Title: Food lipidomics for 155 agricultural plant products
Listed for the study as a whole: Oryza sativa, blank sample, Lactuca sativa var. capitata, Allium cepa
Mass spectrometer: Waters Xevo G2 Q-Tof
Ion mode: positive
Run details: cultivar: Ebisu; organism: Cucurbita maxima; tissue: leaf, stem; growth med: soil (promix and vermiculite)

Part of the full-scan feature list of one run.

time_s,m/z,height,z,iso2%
624,889.824,1.0e3,-,-
624,392.285,4.6e2,-,-
624,733.581,1.1e3,1,-
624,688.489,1.0e3,-,-
624,1015.729,8.0e2,-,-
624,878.848,5.1e2,-,-
624,968.889,1.2e3,-,-
624,894.493,4.6e2,-,-
624,698.657,4.4e2,-,-
624,861.811,3.2e2,-,-
625,692.716,1.2e3,1,-
625,714.496,7.4e2,-,-
625,977.692,4.4e2,-,-
625,894.545,4.3e2,3,-
625,692.725,1.5e3,1,13
625,860.831,9.7e2,-,-
625,1018.735,7.2e2,-,-
625,756.546,4.8e2,-,-
625,978.709,4.2e2,-,-
625,1016.723,5.4e2,-,-
625,811.634,3.6e2,-,-
626,688.477,8.5e2,-,-
626,902.851,4.6e2,-,-
626,895.872,3.6e2,-,-
626,338.348,3.5e2,-,-
626,694.449,3.1e2,-,-
626,913.841,1.5e3,-,-
626,761.607,5.9e2,-,-
626,207.160,4.0e2,-,-
626,1016.762,3.1e2,-,-
626,952.876,1.4e3,1,43
626,893.525,6.1e2,1,-
626,861.854,5.0e2,-,-
626,650.690,3.4e2,-,-
626,948.886,3.3e2,-,-
626,877.845,1.6e3,-,-
626,536.427,7.2e2,-,-
626,712.484,3.8e2,-,-
626,697.457,3.3e2,-,-
627,149.935,1.0e3,-,-
627,872.565,5.8e2,-,-
627,975.700,5.1e2,-,-
627,188.962,1.3e3,-,-
627,690.501,6.2e2,-,-
627,929.864,4.8e2,-,-
627,978.694,4.6e2,-,-
627,780.525,4.2e2,-,-
627,392.291,3.8e2,-,-
628,1005.739,6.2e2,1,-
628,536.439,5.3e2,1,-
628,296.258,4.5e2,-,-
628,730.731,4.1e2,-,-
628,690.486,3.6e2,-,-
628,1003.729,8.0e2,-,-
628,824.797,4.7e2,-,-
628,692.514,3.1e2,-,-
629,129.106,5.7e2,-,-
629,666.713,5.6e2,-,-
629,955.885,1.6e3,1,-
629,766.653,4.9e2,-,-
630,888.852,8.9e2,-,-
630,825.817,3.7e2,1,-
630,988.818,3.4e2,-,-
630,917.866,9.7e2,-,-
630,920.828,3.5e2,-,-
631,956.885,1.2e3,-,-
631,1019.918,7.2e2,-,-
631,536.444,5.8e2,-,-
631,1250.088,3.1e2,-,-
632,887.859,7.0e2,-,-
632,1067.751,4.6e2,-,-
632,718.735,9.5e2,-,-
632,1020.918,7.4e2,-,-
632,689.491,7.3e2,-,-
632,1021.905,4.9e2,-,-
632,619.621,4.8e2,-,-
632,1249.120,4.1e2,-,-
633,1069.763,6.3e2,-,-
633,893.545,6.0e2,-,-
633,981.850,3.9e2,-,-
633,712.499,3.8e2,-,-
633,1220.022,4.3e2,-,-
633,734.583,3.1e2,-,-
634,719.734,3.9e2,-,-
635,712.485,4.1e2,-,-
635,1022.924,4.0e2,1,-
635,1056.768,1.6e3,-,-
635,987.834,6.3e2,1,-
635,690.503,5.7e2,-,-
635,960.796,3.4e2,-,-
636,971.854,1.2e3,-,-
636,1082.978,4.7e2,-,-
636,1037.936,4.2e2,-,-
636,767.721,3.6e2,-,-
636,749.696,1.0e3,-,-
636,190.954,3.4e2,-,-
637,1009.921,1.5e3,-,-
637,149.024,9.8e2,-,-
637,954.886,6.9e2,-,-
637,953.849,4.9e2,-,-
637,955.931,4.6e2,-,-
637,689.494,5.5e2,-,-
637,1036.924,4.2e2,-,-
637,762.616,3.6e2,1,-
638,994.923,6.7e2,-,-
638,894.533,5.8e2,-,-
638,989.821,5.5e2,-,-
638,573.486,4.1e2,-,-
638,167.035,3.2e2,-,-
639,953.911,6.8e2,-,-
639,960.779,3.3e2,-,-
639,953.893,8.8e2,-,-
640,995.937,5.7e2,-,-
640,811.635,4.5e2,-,-
640,169.138,4.0e2,-,-
640,992.904,3.8e2,-,-
641,939.866,8.3e2,-,-
641,1056.760,8.2e2,-,-
641,937.880,3.7e2,-,-
641,980.918,3.3e2,-,-
641,993.910,4.1e2,-,-
641,756.544,4.0e2,-,-
641,961.803,3.7e2,-,-
641,199.173,3.4e2,-,-
641,688.482,9.5e2,-,-
641,822.856,4.0e2,-,-
641,716.517,3.1e2,-,-
642,734.597,3.3e2,-,-
642,149.026,1.0e3,-,-
642,710.474,6.4e2,-,-
642,805.845,4.0e2,-,-
642,1129.070,3.4e2,-,-
642,688.493,1.0e3,-,-
642,916.863,3.7e2,-,-
642,733.590,8.3e2,-,-
642,392.288,4.7e2,-,-
642,1057.750,3.5e2,-,-
643,167.038,4.0e2,-,-
643,893.555,3.4e2,-,-
643,1128.089,3.2e2,-,-
643,190.963,8.2e2,-,-
643,1127.051,5.2e2,-,-
643,762.619,5.2e2,-,-
643,756.554,5.0e2,-,-
643,770.778,4.2e2,-,-
643,533.415,3.6e2,-,-
643,190.959,7.3e2,-,-
643,872.555,5.5e2,-,-
643,279.163,5.0e2,-,-
643,892.862,4.5e2,-,-
644,872.585,5.4e2,-,-
644,536.442,4.7e2,-,-
644,938.891,3.6e2,-,-
644,338.340,3.2e2,-,-
644,992.921,3.2e2,1,-
644,968.910,1.6e3,-,-
644,980.901,5.9e2,-,-
644,712.489,5.4e2,-,-
644,130.053,4.9e2,-,-
644,188.961,1.4e3,-,-
644,979.862,4.7e2,-,-
644,762.638,3.8e2,-,-
644,129.109,3.8e2,-,-
644,836.851,1.4e3,-,-
644,890.880,7.2e2,-,-
644,279.168,5.7e2,-,-
644,837.864,5.6e2,-,-
644,536.426,3.7e2,-,-
644,889.880,3.1e2,-,-
645,1244.048,8.3e2,-,-
645,171.149,6.5e2,-,-
645,241.203,4.7e2,-,-
645,836.835,1.5e3,1,-
645,888.860,3.8e2,-,-
645,171.153,3.0e2,-,-
646,838.814,6.6e2,-,-
646,980.909,3.5e2,-,-
646,890.863,9.0e2,-,-
646,1273.123,5.4e2,-,-
646,710.475,5.0e2,-,-
646,716.508,3.8e2,-,-
646,893.572,3.4e2,-,-
646,1006.933,3.3e2,-,-
646,536.434,7.2e2,1,-
646,756.543,4.9e2,1,-
646,962.924,3.7e2,-,-
647,871.571,1.6e3,1,-
647,190.957,8.0e2,-,-
647,690.491,4.4e2,-,-
647,970.905,3.0e2,-,-
647,190.960,1.1e3,-,-
647,170.131,1.2e3,-,-
647,812.636,5.4e2,-,-
647,903.895,4.3e2,-,-
647,878.889,4.2e2,-,-
648,893.527,9.3e2,-,-
648,149.933,9.0e2,-,-
648,1246.045,4.3e2,-,-
648,147.931,8.9e2,-,-
648,392.291,4.6e2,-,-
648,1006.918,3.9e2,-,-
648,980.935,3.6e2,-,-
648,893.556,3.3e2,-,-
648,969.908,7.5e2,1,-
648,171.153,4.3e2,-,-
648,1245.057,4.0e2,-,-
649,936.872,4.6e2,-,-
649,1050.894,3.5e2,-,-
649,733.587,3.5e2,-,-
650,871.556,1.0e3,-,-
650,756.578,4.5e2,-,-
650,690.505,5.0e2,-,-
650,1115.988,3.3e2,-,-
651,1137.801,4.7e2,-,-
651,1133.819,1.7e3,1,-
651,1049.903,9.4e2,-,-
651,1161.027,5.3e2,-,-
652,1087.942,9.3e2,-,-
652,749.695,7.6e2,-,-
653,926.888,1.3e3,1,-
653,1045.768,1.1e3,1,25
653,894.537,5.4e2,-,-
653,757.553,4.0e2,-,-
653,427.382,3.7e2,-,-
653,1072.989,3.6e2,-,-
654,907.899,6.9e2,-,-
654,761.604,4.6e2,-,-
654,996.762,3.8e2,-,-
654,671.446,3.3e2,-,-
655,995.929,1.6e3,1,-
655,1135.774,1.4e3,-,-
655,1043.767,7.7e2,1,-
655,687.672,7.4e2,1,-
655,993.757,6.4e2,-,-
655,1071.767,6.3e2,-,-
655,983.930,5.1e2,-,-
655,1045.734,4.9e2,-,-
655,909.838,4.5e2,-,-
655,947.914,4.3e2,-,-
655,689.498,3.8e2,-,-
656,871.570,1.0e3,-,-
656,1021.950,8.7e2,-,-
656,704.707,7.3e2,1,-
656,573.490,4.1e2,-,-
657,167.036,6.7e2,-,-
657,147.938,6.3e2,-,-
657,1022.929,6.1e2,-,-
657,1069.768,3.9e2,-,-
657,1277.155,3.7e2,-,-
657,279.094,3.3e2,-,-
658,693.454,5.6e2,-,-
658,694.747,4.4e2,-,-
658,761.618,4.3e2,1,-
658,703.728,3.5e2,-,-
658,946.914,7.4e2,-,-
658,171.149,4.6e2,-,-
658,928.894,3.8e2,-,-
658,1070.788,3.1e2,-,-
659,914.882,9.6e2,1,-
659,945.926,4.8e2,-,-
659,714.499,4.4e2,-,-
659,573.482,3.8e2,-,-
659,694.736,5.0e2,-,-
659,392.287,6.9e2,-,-
659,703.741,5.5e2,-,-
659,690.511,5.4e2,-,-
659,1069.787,4.2e2,-,-
660,536.435,4.9e2,-,-
660,812.780,3.3e2,-,-
660,720.758,1.4e3,1,33
660,789.651,3.4e2,-,-
660,689.483,5.4e2,-,-
660,695.744,3.3e2,-,-
660,190.962,5.4e2,-,-
661,338.347,3.8e2,-,-
661,916.888,3.6e2,-,-
661,1299.160,5.8e2,-,-
661,811.636,4.3e2,-,-
662,915.884,5.3e2,-,-
662,906.853,4.1e2,-,-
662,693.455,3.9e2,-,-
662,694.738,3.8e2,-,-
662,905.873,1.0e3,-,-
662,982.918,4.2e2,-,-
662,893.558,3.0e2,-,-
662,871.557,1.0e3,-,-
662,872.578,6.1e2,-,-
662,169.136,4.2e2,-,-
662,894.549,5.0e2,-,-
662,392.303,3.8e2,-,-
662,129.109,3.3e2,-,-
663,392.292,5.0e2,-,-
663,207.161,3.2e2,-,-
663,1047.946,9.1e2,-,-
663,171.150,7.5e2,-,-
663,536.445,6.6e2,-,-
663,996.921,1.3e3,-,-
663,1046.959,8.9e2,-,-
663,190.960,8.3e2,-,-
664,279.156,3.5e2,-,-
664,761.611,8.6e2,-,-
664,712.489,5.1e2,-,-
664,894.516,4.5e2,-,-
664,942.904,3.2e2,-,-
664,1037.931,3.1e2,-,-
665,1085.791,1.0e3,-,-
665,392.289,5.7e2,-,-
665,1035.918,6.7e2,-,-
665,279.165,3.4e2,-,-
665,957.912,3.3e2,-,-
665,1083.791,7.8e2,-,-
665,789.655,3.3e2,-,-
665,695.451,3.2e2,-,-
665,758.545,3.1e2,-,-
666,733.577,7.2e2,-,-
666,1037.967,5.8e2,-,-
666,129.104,4.7e2,-,-
666,710.472,4.6e2,-,-
666,893.530,5.7e2,-,-
666,756.546,4.6e2,-,-
666,733.602,3.5e2,-,-
666,871.568,1.3e3,-,-
666,1085.801,9.3e2,-,-
666,1015.840,5.4e2,-,-
666,171.151,3.3e2,-,-
666,125.109,3.0e2,-,-
666,688.479,7.0e2,-,-
666,956.919,5.2e2,-,-
666,671.449,5.2e2,-,-
667,688.488,1.1e3,-,-
667,241.206,4.2e2,-,-
667,537.445,4.1e2,-,-
667,733.583,1.2e3,-,-
667,1087.824,4.9e2,-,-
667,188.962,1.1e3,-,-
667,747.753,3.6e2,-,-
667,1086.784,7.6e2,-,-
667,1022.951,5.1e2,-,-
667,989.834,4.5e2,-,-
667,693.438,3.6e2,-,-
667,427.380,3.5e2,-,-
668,746.772,7.0e2,1,-
668,1086.809,5.8e2,-,-
668,734.594,4.4e2,1,-
668,997.943,9.4e2,-,-
668,761.627,9.3e2,1,-
668,872.573,5.5e2,-,-
668,536.435,5.4e2,-,-
668,1014.816,3.2e2,-,-
668,1036.981,4.9e2,-,-
668,985.956,3.6e2,-,-
668,536.418,3.2e2,-,-
668,988.826,8.9e2,-,-
668,392.280,4.2e2,-,-
669,1020.942,1.3e3,-,-
669,716.523,3.8e2,-,-
669,944.899,3.7e2,-,-
669,190.958,1.0e3,-,-
669,1017.861,3.9e2,-,-
670,989.817,5.2e2,-,-
670,1084.794,4.6e2,-,-
670,241.203,4.4e2,-,-
670,714.498,3.8e2,-,-
670,1085.823,3.7e2,-,-
670,981.939,3.6e2,-,-
670,1021.949,9.2e2,1,-
670,893.523,6.9e2,-,-
670,691.494,3.4e2,-,-
670,940.916,1.6e3,-,-
670,988.811,6.0e2,-,-
670,1073.787,4.1e2,-,-
671,1035.974,6.2e2,-,-
671,942.899,6.1e2,-,-
671,996.956,8.7e2,-,-
671,789.651,3.8e2,-,-
672,1023.954,1.6e3,-,-
672,1073.804,5.1e2,-,-
672,687.677,4.6e2,-,-
672,746.755,4.6e2,-,-
673,1074.799,7.0e2,-,-
673,987.869,3.9e2,-,-
673,964.917,3.5e2,-,-
673,198.161,3.0e2,-,-
673,690.494,5.2e2,-,-
673,1245.058,4.0e2,-,-
674,1025.969,6.5e2,-,-
674,872.557,3.4e2,-,-
675,1023.925,6.6e2,-,-
675,712.490,4.8e2,1,-
675,171.131,4.6e2,-,-
675,1072.790,4.2e2,-,-
675,1048.967,1.5e3,-,-
675,919.888,1.1e3,-,-
675,1137.820,6.1e2,-,-
675,798.790,5.5e2,-,-
675,1087.982,9.4e2,1,-
675,688.465,6.8e2,-,-
675,1073.812,3.9e2,-,-
675,1138.792,3.6e2,-,-
676,170.130,1.4e3,-,-
